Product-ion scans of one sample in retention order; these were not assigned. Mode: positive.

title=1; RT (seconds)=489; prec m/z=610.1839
149.022 ... 17
167.034 ... 23
239.079 ... 49
266.985 ... 16
284.996 ... 50
299.050 ... 50
355.060 ... 100
356.062 ... 37
357.059 ... 22
418.990 ... 26

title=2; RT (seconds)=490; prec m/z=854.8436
802.884 ... 32
803.221 ... 30
803.555 ... 26
840.080 ... 24
840.332 ... 42
840.582 ... 43
840.834 ... 24
851.580 ... 18
853.080 ... 16
854.842 ... 100

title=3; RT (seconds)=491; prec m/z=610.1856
149.021 ... 22
167.033 ... 21
221.068 ... 23
239.079 ... 57
284.997 ... 50
299.049 ... 56
355.062 ... 100
356.062 ... 48
357.059 ... 25
418.987 ... 19

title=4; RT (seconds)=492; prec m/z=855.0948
802.886 ... 30
803.220 ... 39
803.555 ... 31
803.890 ... 17
840.087 ... 21
840.335 ... 34
840.581 ... 36
840.831 ... 22
851.588 ... 18
855.094 ... 100

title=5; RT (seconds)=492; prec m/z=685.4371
683.428 ... 1
685.437 ... 100

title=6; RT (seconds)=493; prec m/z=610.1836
149.022 ... 21
167.034 ... 22
221.067 ... 20
239.080 ... 55
284.997 ... 54
299.050 ... 57
300.050 ... 20
355.060 ... 100
356.062 ... 35
357.059 ... 29

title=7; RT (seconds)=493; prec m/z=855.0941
802.888 ... 22
803.221 ... 41
803.559 ... 24
840.078 ... 16
840.336 ... 35
840.581 ... 37
840.835 ... 23
851.586 ... 19
853.071 ... 13
855.092 ... 100

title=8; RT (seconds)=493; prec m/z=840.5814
686.440 ... 18
687.445 ... 18
783.534 ... 20
783.873 ... 44
784.212 ... 28
800.798 ... 15
822.566 ... 21
837.580 ... 26
837.826 ... 14
840.582 ... 100

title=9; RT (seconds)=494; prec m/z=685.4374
685.437 ... 100

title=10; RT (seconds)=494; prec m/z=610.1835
149.021 ... 16
167.034 ... 17
221.067 ... 20
239.080 ... 47
284.997 ... 53
299.050 ... 43
355.060 ... 100
356.061 ... 40
357.058 ... 21
418.989 ... 18

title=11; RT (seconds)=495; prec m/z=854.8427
687.443 ... 15
802.885 ... 37
803.220 ... 40
803.555 ... 42
840.082 ... 22
840.331 ... 35
840.584 ... 34
840.831 ... 19
851.587 ... 23
854.844 ... 100

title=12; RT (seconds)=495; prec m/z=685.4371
685.437 ... 100

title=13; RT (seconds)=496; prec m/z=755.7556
685.437 ... 100
686.440 ... 49
738.507 ... 20
738.757 ... 32
739.008 ... 28
753.017 ... 36
753.268 ... 63
753.519 ... 56
753.770 ... 35
754.019 ... 19

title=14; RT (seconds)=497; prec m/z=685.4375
685.437 ... 100

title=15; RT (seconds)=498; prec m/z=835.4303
685.437 ... 100
686.440 ... 51
687.443 ... 12
784.207 ... 2
797.296 ... 2
797.544 ... 2
803.219 ... 2
832.568 ... 2
833.567 ... 4
833.824 ... 5

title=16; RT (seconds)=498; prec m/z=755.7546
685.437 ... 100
686.441 ... 49
738.507 ... 18
738.758 ... 28
739.008 ... 26
739.259 ... 18
753.017 ... 34
753.268 ... 65
753.518 ... 51
753.770 ... 27

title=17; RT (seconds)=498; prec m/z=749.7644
88.082 ... 10
685.436 ... 100
686.441 ... 35
687.445 ... 5
738.505 ... 8
738.759 ... 9
739.007 ... 5
747.252 ... 3
747.506 ... 3
749.765 ... 21

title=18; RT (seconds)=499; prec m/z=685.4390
685.438 ... 100

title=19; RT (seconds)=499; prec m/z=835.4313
685.439 ... 100
686.442 ... 46
687.442 ... 11
688.443 ... 2
703.450 ... 2
783.552 ... 2
832.241 ... 2
832.913 ... 2
833.571 ... 3
833.820 ... 5

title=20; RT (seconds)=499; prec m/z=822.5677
158.132 ... 15
685.438 ... 100
686.443 ... 32
687.444 ... 9
802.890 ... 12
803.225 ... 14
803.559 ... 8
803.895 ... 3
819.571 ... 2
822.569 ... 18

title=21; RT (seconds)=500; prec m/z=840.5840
685.440 ... 49
686.442 ... 75
687.446 ... 100
784.211 ... 22
822.234 ... 35
822.570 ... 45
822.902 ... 22
837.254 ... 24
837.580 ... 36
840.580 ... 98

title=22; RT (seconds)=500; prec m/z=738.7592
496.327 ... 2
583.395 ... 2
685.437 ... 2
723.999 ... 2
724.251 ... 4
735.304 ... 2
735.506 ... 2
736.242 ... 3
736.496 ... 2
738.758 ... 100

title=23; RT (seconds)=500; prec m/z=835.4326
172.959 ... 2
685.438 ... 100
686.441 ... 51
687.445 ... 11
688.444 ... 3
703.444 ... 2
738.758 ... 2
783.874 ... 2
833.570 ... 4
833.821 ... 7

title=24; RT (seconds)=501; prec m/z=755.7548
685.437 ... 100
686.442 ... 51
738.507 ... 15
738.758 ... 24
739.010 ... 19
739.260 ... 15
753.017 ... 24
753.269 ... 41
753.519 ... 35
753.770 ... 28

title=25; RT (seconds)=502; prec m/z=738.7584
409.262 ... 2
525.348 ... 2
583.394 ... 2
685.441 ... 3
723.995 ... 3
724.242 ... 3
724.497 ... 3
736.250 ... 2
736.487 ... 3
738.758 ... 100

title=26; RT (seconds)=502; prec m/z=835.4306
173.058 ... 2
175.014 ... 2
685.437 ... 100
686.441 ... 50
687.443 ... 13
688.447 ... 2
703.445 ... 2
797.543 ... 2
833.570 ... 2
833.818 ... 4

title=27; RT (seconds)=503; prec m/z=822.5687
158.131 ... 10
685.437 ... 100
686.441 ... 37
687.443 ... 10
739.010 ... 2
802.889 ... 9
803.223 ... 11
803.558 ... 6
803.889 ... 3
822.567 ... 16

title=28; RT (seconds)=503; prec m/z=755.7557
685.437 ... 100
686.441 ... 51
738.507 ... 9
738.757 ... 13
739.009 ... 13
753.017 ... 20
753.268 ... 29
753.519 ... 28
753.770 ... 15
754.020 ... 9

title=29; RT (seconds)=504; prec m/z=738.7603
409.264 ... 2
554.373 ... 2
583.392 ... 2
641.439 ... 2
685.440 ... 4
724.248 ... 2
724.493 ... 3
724.752 ... 2
736.491 ... 3
738.759 ... 100

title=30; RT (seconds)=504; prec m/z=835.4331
173.059 ... 1
175.013 ... 2
685.439 ... 100
686.442 ... 44
687.444 ... 11
688.452 ... 2
703.445 ... 1
797.542 ... 1
833.572 ... 2
833.821 ... 3

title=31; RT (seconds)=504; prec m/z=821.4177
158.132 ... 9
685.439 ... 100
686.443 ... 49
687.446 ... 10
802.890 ... 7
803.225 ... 11
803.558 ... 8
803.898 ... 3
817.898 ... 3
818.237 ... 5

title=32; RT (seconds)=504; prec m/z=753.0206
88.081 ... 8
685.439 ... 100
686.442 ... 52
687.447 ... 13
738.507 ... 9
738.760 ... 17
739.010 ... 13
749.767 ... 13
750.018 ... 12
753.022 ... 17

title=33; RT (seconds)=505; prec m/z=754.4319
88.081 ... 2
685.440 ... 100
686.443 ... 40
687.448 ... 10
738.510 ... 10
738.761 ... 14
739.013 ... 13
739.263 ... 8
739.511 ... 4
752.766 ... 2

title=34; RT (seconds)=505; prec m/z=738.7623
74.063 ... 2
409.257 ... 2
435.283 ... 2
438.286 ... 2
496.327 ... 2
525.349 ... 2
685.440 ... 4
724.245 ... 2
724.497 ... 4
738.760 ... 100

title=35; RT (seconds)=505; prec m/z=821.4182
158.132 ... 12
685.439 ... 100
686.444 ... 46
687.447 ... 11
802.893 ... 9
803.225 ... 11
803.559 ... 10
803.896 ... 4
817.900 ... 6
818.239 ... 6

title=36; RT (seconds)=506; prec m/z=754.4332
88.082 ... 2
685.440 ... 100
686.442 ... 37
687.447 ... 8
688.445 ... 2
738.509 ... 12
738.761 ... 20
739.012 ... 18
739.260 ... 10
739.510 ... 4

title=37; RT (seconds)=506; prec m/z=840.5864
176.994 ... 21
685.440 ... 37
686.445 ... 78
687.446 ... 100
822.238 ... 30
822.570 ... 41
822.905 ... 31
837.248 ... 31
837.578 ... 27
840.590 ... 95

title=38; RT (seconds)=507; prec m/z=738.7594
438.282 ... 2
467.308 ... 2
583.391 ... 2
612.417 ... 2
641.435 ... 2
685.440 ... 2
723.997 ... 3
724.497 ... 2
735.500 ... 2
738.758 ... 100

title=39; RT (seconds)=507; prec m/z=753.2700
685.438 ... 100
686.441 ... 54
687.444 ... 13
738.506 ... 15
738.759 ... 23
739.010 ... 20
749.766 ... 12
750.014 ... 14
750.267 ... 11
753.269 ... 33

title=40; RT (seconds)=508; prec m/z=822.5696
158.132 ... 12
685.438 ... 100
686.442 ... 36
687.447 ... 9
802.890 ... 11
803.224 ... 14
803.555 ... 8
803.895 ... 5
819.806 ... 2
822.570 ... 21

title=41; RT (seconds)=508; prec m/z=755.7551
685.438 ... 100
686.442 ... 51
738.507 ... 12
738.758 ... 18
739.009 ... 20
739.259 ... 12
753.020 ... 23
753.270 ... 37
753.519 ... 38
753.769 ... 24

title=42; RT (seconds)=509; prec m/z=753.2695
685.438 ... 100
686.441 ... 55
687.444 ... 13
738.508 ... 19
738.760 ... 25
739.008 ... 24
739.263 ... 14
749.766 ... 13
750.014 ... 14
753.270 ... 40

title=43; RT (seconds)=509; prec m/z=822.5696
158.132 ... 20
685.438 ... 100
686.442 ... 35
687.443 ... 12
802.887 ... 15
803.221 ... 20
803.561 ... 10
803.895 ... 6
819.552 ... 3
822.569 ... 28

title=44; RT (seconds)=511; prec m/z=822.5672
158.131 ... 24
685.438 ... 100
686.445 ... 27
687.447 ... 9
738.754 ... 6
802.888 ... 38
803.222 ... 37
803.555 ... 25
803.895 ... 14
822.569 ... 70

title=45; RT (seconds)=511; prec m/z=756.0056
685.438 ... 74
686.439 ... 38
738.508 ... 30
738.757 ... 47
739.009 ... 41
739.260 ... 30
753.017 ... 60
753.267 ... 100
753.520 ... 80
753.770 ... 54

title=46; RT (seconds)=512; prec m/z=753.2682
685.437 ... 52
686.443 ... 28
738.507 ... 35
738.757 ... 58
739.006 ... 46
739.259 ... 28
749.766 ... 25
750.017 ... 28
750.265 ... 20
753.268 ... 100

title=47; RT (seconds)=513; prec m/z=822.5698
158.131 ... 23
685.438 ... 84
686.442 ... 28
738.755 ... 8
786.536 ... 9
802.889 ... 52
803.222 ... 70
803.556 ... 39
803.892 ... 15
822.565 ... 100

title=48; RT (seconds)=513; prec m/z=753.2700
685.439 ... 55
686.443 ... 32
738.508 ... 54
738.759 ... 81
739.009 ... 72
739.261 ... 41
749.765 ... 33
750.014 ... 38
750.268 ... 23
753.269 ... 100

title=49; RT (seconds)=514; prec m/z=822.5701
158.132 ... 21
685.438 ... 68
686.438 ... 20
802.888 ... 56
803.222 ... 63
803.557 ... 35
803.891 ... 21
819.560 ... 10
819.806 ... 10
822.571 ... 100

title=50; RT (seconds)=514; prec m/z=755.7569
685.437 ... 31
738.510 ... 29
738.759 ... 54
739.010 ... 44
739.261 ... 34
753.020 ... 56
753.270 ... 100
753.520 ... 83
753.770 ... 59
754.023 ... 31

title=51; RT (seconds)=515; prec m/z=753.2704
685.438 ... 37
686.442 ... 19
738.509 ... 46
738.760 ... 67
739.009 ... 66
739.262 ... 42
749.766 ... 29
750.014 ... 30
750.268 ... 25
753.270 ... 100

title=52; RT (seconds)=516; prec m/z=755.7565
685.440 ... 33
738.505 ... 31
738.760 ... 44
739.011 ... 46
739.261 ... 29
753.019 ... 55
753.270 ... 100
753.521 ... 87
753.773 ... 50
754.022 ... 28

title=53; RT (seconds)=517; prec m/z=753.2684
685.436 ... 32
686.439 ... 17
738.506 ... 38
738.756 ... 61
739.008 ... 56
739.257 ... 38
749.764 ... 32
750.015 ... 32
750.266 ... 19
753.269 ... 100

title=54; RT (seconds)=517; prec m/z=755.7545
685.436 ... 31
738.507 ... 41
738.757 ... 50
739.006 ... 48
739.258 ... 31
753.018 ... 59
753.268 ... 100
753.519 ... 93
753.768 ... 59
754.021 ... 29

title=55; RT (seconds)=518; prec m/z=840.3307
686.442 ... 24
800.798 ... 17
822.235 ... 35
822.568 ... 52
822.907 ... 21
836.912 ... 32
837.245 ... 43
837.577 ... 36
837.917 ... 19
840.333 ... 100

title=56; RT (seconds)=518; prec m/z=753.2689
685.438 ... 29
686.438 ... 14
738.504 ... 34
738.758 ... 62
739.008 ... 56
739.258 ... 39
749.765 ... 27
750.015 ... 33
750.266 ... 16
753.268 ... 100

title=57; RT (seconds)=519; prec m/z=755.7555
685.438 ... 27
738.506 ... 34
738.757 ... 51
739.008 ... 44
739.259 ... 31
753.016 ... 65
753.268 ... 100
753.519 ... 85
753.767 ... 51
754.021 ... 29

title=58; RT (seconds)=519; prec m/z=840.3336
686.439 ... 29
822.234 ... 32
822.570 ... 42
822.810 ... 18
822.911 ... 27
836.909 ... 33
837.247 ... 39
837.331 ... 19
837.574 ... 48
840.335 ... 100

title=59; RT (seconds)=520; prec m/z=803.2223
738.758 ... 5
764.274 ... 5
786.292 ... 5
786.546 ... 4
800.549 ... 8
800.800 ... 14
801.049 ... 13
801.298 ... 9
801.546 ... 7
803.222 ... 100

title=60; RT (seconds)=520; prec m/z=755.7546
685.438 ... 23
738.506 ... 33
738.757 ... 48
739.008 ... 51
739.259 ... 29
753.017 ... 65
753.267 ... 100
753.518 ... 84
753.770 ... 62
754.019 ... 28

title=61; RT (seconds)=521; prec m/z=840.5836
687.443 ... 15
822.235 ... 35
822.572 ... 52
822.902 ... 34
836.918 ... 21
837.247 ... 51
837.575 ... 49
837.826 ... 15
838.578 ... 15
840.578 ... 100

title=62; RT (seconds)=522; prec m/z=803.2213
738.755 ... 5
739.000 ... 6
764.276 ... 5
786.538 ... 6
800.547 ... 10
800.798 ... 16
801.048 ... 17
801.300 ... 11
801.548 ... 6
803.220 ... 100

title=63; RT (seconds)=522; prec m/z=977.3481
438.286 ... 5
447.294 ... 4
496.324 ... 9
554.374 ... 6
612.917 ... 4
699.979 ... 4
802.894 ... 5
898.371 ... 5
958.343 ... 5
977.347 ... 100

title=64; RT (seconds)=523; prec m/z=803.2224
738.505 ... 5
738.753 ... 4
739.011 ... 5
786.290 ... 6
800.545 ... 11
800.800 ... 20
801.048 ... 13
801.302 ... 13
801.542 ... 7
803.221 ... 100

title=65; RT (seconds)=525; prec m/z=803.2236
738.762 ... 7
739.009 ... 6
739.262 ... 7
786.542 ... 8
800.544 ... 10
800.799 ... 24
801.051 ... 22
801.305 ... 13
801.556 ... 7
803.223 ... 100

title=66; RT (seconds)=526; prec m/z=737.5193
409.261 ... 61
467.307 ... 42
525.348 ... 57
583.390 ... 42
728.502 ... 44
734.902 ... 70
735.103 ... 75
735.304 ... 60
735.505 ... 100
735.895 ... 40

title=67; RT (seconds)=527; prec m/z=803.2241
738.758 ... 9
739.005 ... 8
767.779 ... 8
786.288 ... 8
800.545 ... 17
800.795 ... 20
801.051 ... 19
801.307 ... 16
801.551 ... 10
803.221 ... 100

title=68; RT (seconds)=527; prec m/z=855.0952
802.889 ... 17
803.221 ... 16
803.557 ... 13
840.085 ... 11
840.336 ... 31
840.581 ... 25
840.834 ... 19
851.589 ... 17
851.920 ... 14
855.097 ... 100

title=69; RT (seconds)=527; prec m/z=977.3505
380.242 ... 4
409.761 ... 4
438.782 ... 5
554.871 ... 4
612.414 ... 7
612.918 ... 4
641.430 ... 4
815.568 ... 4
854.849 ... 4
977.351 ... 100

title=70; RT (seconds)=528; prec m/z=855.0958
802.885 ... 20
803.224 ... 19
803.555 ... 18
837.580 ... 13
840.331 ... 20
840.590 ... 32
840.832 ... 30
851.920 ... 18
852.253 ... 16
855.092 ... 100

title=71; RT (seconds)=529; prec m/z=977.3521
186.106 ... 4
467.303 ... 4
496.322 ... 5
525.337 ... 4
554.360 ... 4
554.871 ... 4
612.422 ... 4
670.959 ... 5
915.622 ... 4
977.352 ... 100

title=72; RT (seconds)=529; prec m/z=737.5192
380.240 ... 54
435.281 ... 55
438.284 ... 52
496.328 ... 52
612.411 ... 50
641.432 ... 56
734.901 ... 73
735.105 ... 83
735.302 ... 100
735.505 ... 90

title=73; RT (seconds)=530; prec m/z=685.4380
167.036 ... 1
225.026 ... 1
239.080 ... 1
284.998 ... 1
355.062 ... 1
359.019 ... 3
360.017 ... 1
361.016 ... 1
429.083 ... 1
685.438 ... 100

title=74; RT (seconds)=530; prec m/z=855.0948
802.891 ... 11
803.227 ... 14
840.081 ... 14
840.334 ... 26
840.582 ... 19
840.836 ... 17
851.590 ... 21
851.923 ... 22
852.263 ... 10
855.093 ... 100

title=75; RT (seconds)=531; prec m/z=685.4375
221.066 ... 1
225.028 ... 1
239.079 ... 1
299.048 ... 1
341.006 ... 1
355.062 ... 1
359.020 ... 2
360.020 ... 1
429.082 ... 1
685.437 ... 100

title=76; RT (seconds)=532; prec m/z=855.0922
802.892 ... 13
803.223 ... 14
840.084 ... 13
840.329 ... 23
840.587 ... 23
840.837 ... 25
841.081 ... 14
851.583 ... 14
851.920 ... 20
855.095 ... 100

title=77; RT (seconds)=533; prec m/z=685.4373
167.035 ... 1
225.029 ... 1
239.077 ... 1
284.996 ... 1
299.049 ... 1
341.011 ... 1
355.063 ... 1
359.020 ... 2
429.082 ... 1
685.437 ... 100

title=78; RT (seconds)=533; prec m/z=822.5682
158.131 ... 6
685.439 ... 20
802.892 ... 6
803.223 ... 7
803.557 ... 7
819.555 ... 5
819.807 ... 7
820.050 ... 5
820.304 ... 8
822.568 ... 100

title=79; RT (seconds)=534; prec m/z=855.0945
803.222 ... 11
834.314 ... 12
840.081 ... 13
840.335 ... 29
840.582 ... 28
840.830 ... 15
841.088 ... 11
851.587 ... 16
851.925 ... 12
855.092 ... 100

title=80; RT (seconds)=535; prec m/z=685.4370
225.025 ... 1
239.080 ... 1
355.060 ... 1
359.019 ... 2
360.020 ... 1
429.083 ... 1
685.436 ... 100

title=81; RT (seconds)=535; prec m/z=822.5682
158.131 ... 6
685.435 ... 14
686.440 ... 6
738.503 ... 6
738.757 ... 7
802.884 ... 5
819.552 ... 5
820.052 ... 6
820.300 ... 5
822.568 ... 100

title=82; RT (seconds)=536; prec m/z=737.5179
438.284 ... 56
496.327 ... 65
554.370 ... 65
641.434 ... 41
699.472 ... 52
734.908 ... 58
735.105 ... 68
735.309 ... 100
735.509 ... 61
735.905 ... 45

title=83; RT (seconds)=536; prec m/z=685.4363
104.965 ... 1
359.019 ... 1
685.436 ... 100

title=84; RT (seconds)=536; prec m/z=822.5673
685.435 ... 14
686.436 ... 5
738.753 ... 5
802.890 ... 5
803.224 ... 5
819.798 ... 4
820.046 ... 4
820.301 ... 5
820.551 ... 4
822.567 ... 100

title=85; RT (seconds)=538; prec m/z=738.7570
409.259 ... 2
409.759 ... 1
467.305 ... 2
525.347 ... 1
525.852 ... 1
612.415 ... 2
735.101 ... 2
735.303 ... 2
735.503 ... 2
738.756 ... 100

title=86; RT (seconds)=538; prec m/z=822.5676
158.131 ... 5
685.437 ... 13
686.434 ... 6
739.009 ... 5
778.788 ... 4
803.220 ... 4
819.803 ... 5
820.053 ... 5
820.304 ... 4
822.568 ... 100

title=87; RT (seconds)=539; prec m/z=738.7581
409.258 ... 2
554.369 ... 1
583.394 ... 2
641.938 ... 2
723.505 ... 1
735.101 ... 2
735.312 ... 2
735.499 ... 2
735.898 ... 2
738.758 ... 100

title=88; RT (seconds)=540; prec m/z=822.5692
158.131 ... 3
685.437 ... 15
686.435 ... 7
738.753 ... 3
775.532 ... 3
819.557 ... 4
819.803 ... 6
820.054 ... 4
820.302 ... 6
822.568 ... 100

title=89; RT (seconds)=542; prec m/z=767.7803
738.760 ... 37
753.019 ... 60
753.268 ... 100
753.519 ... 82
753.769 ... 60
764.276 ... 79
764.526 ... 71
764.776 ... 60
765.027 ... 36
767.778 ... 88

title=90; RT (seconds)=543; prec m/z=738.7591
409.261 ... 2
583.391 ... 2
612.417 ... 2
641.433 ... 1
735.308 ... 2
735.496 ... 2
735.710 ... 1
735.897 ... 2
736.091 ... 1
738.759 ... 100

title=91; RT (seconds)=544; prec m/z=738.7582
435.277 ... 2
438.280 ... 2
467.305 ... 2
496.324 ... 2
735.105 ... 3
735.302 ... 3
735.495 ... 2
736.096 ... 2
736.493 ... 2
738.757 ... 100

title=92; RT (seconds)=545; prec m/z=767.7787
753.018 ... 61
753.266 ... 100
753.521 ... 85
753.771 ... 54
764.024 ... 34
764.278 ... 84
764.526 ... 83
764.780 ... 59
765.026 ... 43
767.776 ... 82

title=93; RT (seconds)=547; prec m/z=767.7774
738.758 ... 30
753.019 ... 54
753.267 ... 100
753.519 ... 74
753.769 ... 61
764.277 ... 92
764.526 ... 69
764.777 ... 42
765.026 ... 41
767.780 ... 72

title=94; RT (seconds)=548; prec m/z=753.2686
685.434 ... 12
738.506 ... 33
738.756 ... 57
739.008 ... 54
739.257 ... 33
739.510 ... 13
749.766 ... 10
750.014 ... 16
750.262 ... 11
753.267 ... 100

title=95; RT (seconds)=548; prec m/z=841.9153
822.235 ... 66
822.569 ... 89
822.809 ... 17
822.902 ... 52
823.067 ... 19
823.239 ... 23
823.567 ... 16
840.084 ... 37
840.331 ... 74
841.916 ... 100

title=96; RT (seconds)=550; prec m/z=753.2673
685.436 ... 11
738.505 ... 38
738.757 ... 56
739.008 ... 54
739.259 ... 25
739.507 ... 18
749.763 ... 13
750.015 ... 17
750.265 ... 9
753.268 ... 100

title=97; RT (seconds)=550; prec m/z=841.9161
800.800 ... 16
822.236 ... 54
822.571 ... 78
822.813 ... 16
822.902 ... 42
823.238 ... 29
823.570 ... 20
840.083 ... 39
840.333 ... 58
841.916 ... 100

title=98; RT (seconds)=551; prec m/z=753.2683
738.506 ... 29
738.756 ... 49
739.008 ... 42
739.259 ... 22
739.506 ... 11
739.755 ... 8
749.761 ... 10
750.014 ... 11
750.265 ... 8
753.267 ... 100

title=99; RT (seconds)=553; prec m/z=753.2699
685.441 ... 12
738.508 ... 50
738.760 ... 56
739.008 ... 61
739.260 ... 37
739.510 ... 16
749.510 ... 12
749.766 ... 16
750.017 ... 18
753.270 ... 100

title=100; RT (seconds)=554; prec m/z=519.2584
64.943 ... 2
90.948 ... 2
104.964 ... 5
172.959 ... 2
184.869 ... 11
214.949 ... 3
252.864 ... 2
444.376 ... 2
517.367 ... 2
519.258 ... 100

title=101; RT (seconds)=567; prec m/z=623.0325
331.944 ... 14
393.963 ... 27
413.971 ... 16
415.966 ... 15
455.983 ... 22
475.991 ... 23
477.985 ... 39
540.004 ... 100
558.016 ... 35
623.033 ... 74

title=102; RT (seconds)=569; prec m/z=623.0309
331.944 ... 11
393.962 ... 23
413.970 ... 15
415.965 ... 10
455.983 ... 21
475.990 ... 20
477.986 ... 40
540.003 ... 100
558.015 ... 35
623.031 ... 78

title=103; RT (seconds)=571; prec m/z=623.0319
331.944 ... 15
393.963 ... 26
413.972 ... 15
415.966 ... 15
455.983 ... 20
475.990 ... 24
477.985 ... 38
540.004 ... 100
558.015 ... 32
623.032 ... 73

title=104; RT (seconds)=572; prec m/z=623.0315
331.944 ... 12
393.963 ... 23
413.972 ... 13
415.967 ... 16
455.982 ... 21
475.990 ... 20
477.985 ... 38
540.004 ... 100
558.015 ... 34
623.031 ... 83

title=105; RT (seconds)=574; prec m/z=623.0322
331.943 ... 12
393.964 ... 24
413.971 ... 14
415.965 ... 13
455.982 ... 21
475.989 ... 23
477.985 ... 41
540.004 ... 100
558.014 ... 33
623.032 ... 79

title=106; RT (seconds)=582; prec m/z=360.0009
98.946 ... 23
110.042 ... 9
116.958 ... 11
216.932 ... 12
252.955 ... 20
256.950 ... 40
274.961 ... 58
292.972 ... 100
293.978 ... 11
317.049 ... 13

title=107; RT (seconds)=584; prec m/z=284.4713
70.032 ... 15
98.947 ... 15
110.043 ... 100
111.045 ... 12
156.054 ... 48
162.081 ... 10
207.107 ... 11
211.101 ... 50
228.130 ... 11
235.103 ... 31

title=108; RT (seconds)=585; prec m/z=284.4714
70.032 ... 13
110.043 ... 100
156.054 ... 38
162.081 ... 9
166.039 ... 8
169.080 ... 9
211.102 ... 46
217.092 ... 9
228.129 ... 12
235.103 ... 28

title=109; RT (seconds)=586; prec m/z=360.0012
98.948 ... 11
110.044 ... 24
120.054 ... 14
129.077 ... 17
252.960 ... 21
256.951 ... 58
274.961 ... 53
292.974 ... 100
317.048 ... 22
319.041 ... 13

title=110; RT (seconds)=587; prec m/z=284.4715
70.032 ... 14
110.043 ... 100
152.047 ... 9
156.054 ... 44
162.080 ... 9
207.106 ... 11
211.101 ... 62
228.129 ... 14
235.102 ... 33
253.115 ... 10

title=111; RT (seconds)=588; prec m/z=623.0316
331.944 ... 11
393.963 ... 22
413.970 ... 16
415.965 ... 12
455.982 ... 19
475.989 ... 21
477.985 ... 38
540.004 ... 100
558.015 ... 32
623.031 ... 76

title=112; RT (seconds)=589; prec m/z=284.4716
70.032 ... 14
110.044 ... 100
111.048 ... 9
156.055 ... 38
162.081 ... 10
169.082 ... 13
211.102 ... 50
217.091 ... 12
228.129 ... 15
235.103 ... 32

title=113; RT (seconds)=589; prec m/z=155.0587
70.031 ... 37
70.925 ... 14
72.904 ... 100
82.034 ... 23
90.918 ... 34
98.946 ... 12
108.929 ... 9
132.934 ... 31
150.946 ... 29
155.059 ... 32

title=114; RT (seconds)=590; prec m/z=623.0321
331.944 ... 15
393.964 ... 26
413.970 ... 16
415.965 ... 14
455.982 ... 20
475.989 ... 23
477.985 ... 38
540.004 ... 100
558.015 ... 33
623.032 ... 75

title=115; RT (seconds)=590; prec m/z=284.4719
70.031 ... 12
110.043 ... 100
152.050 ... 9
156.054 ... 46
162.081 ... 9
169.077 ... 11
207.106 ... 9
211.101 ... 44
228.128 ... 14
235.102 ... 26

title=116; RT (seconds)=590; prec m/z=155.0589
70.031 ... 30
72.904 ... 100
82.033 ... 19
90.918 ... 37
98.031 ... 13
109.050 ... 11
127.061 ... 23
132.934 ... 29
150.945 ... 40
155.059 ... 47

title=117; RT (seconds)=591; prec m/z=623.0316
331.944 ... 13
393.963 ... 25
413.971 ... 17
415.966 ... 14
455.983 ... 20
475.990 ... 24
477.986 ... 39
540.004 ... 100
558.014 ... 36
623.032 ... 73

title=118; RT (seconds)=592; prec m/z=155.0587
70.032 ... 28
70.924 ... 16
72.904 ... 100
82.033 ... 18
90.916 ... 23
98.030 ... 12
127.061 ... 20
132.934 ... 56
150.946 ... 38
155.060 ... 43

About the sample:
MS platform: impact HD
Run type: blank
Project: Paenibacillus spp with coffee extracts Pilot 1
